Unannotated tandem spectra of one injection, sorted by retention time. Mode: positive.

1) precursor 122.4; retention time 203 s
80.9:8 89.9:4 94.2:2 95.0:2 101.9:74 103.9:11 104.9:6 110.5:100

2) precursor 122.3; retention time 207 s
80.8:14 89.9:4 95.0:5 101.9:100 103.9:23 104.9:9 110.1:36 110.8:83 122.0:10

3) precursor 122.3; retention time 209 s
78.9:8 80.8:22 89.9:15 94.1:3 95.0:3 101.8:94 103.9:36 105.0:14 106.9:3 107.6:2 110.1:32 110.7:100 118.8:2 122.0:16

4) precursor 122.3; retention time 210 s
78.9:5 80.8:14 87.9:2 89.9:12 93.9:4 94.9:5 101.9:100 103.9:24 104.9:9 110.1:23 110.7:91 122.0:16

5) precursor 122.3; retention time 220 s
78.9:5 80.8:8 89.9:4 94.8:4 101.9:69 104.0:16 104.9:5 110.6:100 122.0:7

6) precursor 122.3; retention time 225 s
78.9:3 80.8:8 90.0:6 94.0:2 95.0:3 101.9:74 103.9:15 104.9:8 109.9:11 110.6:100 122.0:8

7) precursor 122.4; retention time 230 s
78.8:4 80.8:8 90.0:4 94.9:2 101.9:90 104.0:18 105.0:8 110.0:28 110.7:100 119.5:3 122.0:9

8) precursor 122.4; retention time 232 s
78.9:2 80.8:9 90.0:4 94.0:3 94.9:4 101.8:76 104.0:13 104.9:5 109.1:2 110.0:13 110.7:100 122.0:8

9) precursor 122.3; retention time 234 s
78.8:5 80.8:13 89.9:9 94.0:3 95.0:5 101.9:86 104.0:23 105.0:8 109.0:3 109.9:8 110.7:100 122.0:10

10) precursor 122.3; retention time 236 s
79.0:5 80.8:23 88.9:4 89.9:11 95.0:3 101.9:99 103.9:42 104.9:15 110.0:21 110.7:100 119.3:6 121.9:24

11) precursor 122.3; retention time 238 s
78.8:4 80.8:13 89.9:8 94.9:4 101.9:68 104.0:19 105.0:9 109.1:4 110.6:100

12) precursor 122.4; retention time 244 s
78.9:3 80.8:9 90.0:3 93.7:2 101.9:78 103.9:15 105.0:6 109.1:3 110.6:100 122.1:8

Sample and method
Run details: material: 6,8-diprenylgenistein; run type: standard
Study: Cudrania Other Instrument
MassIVE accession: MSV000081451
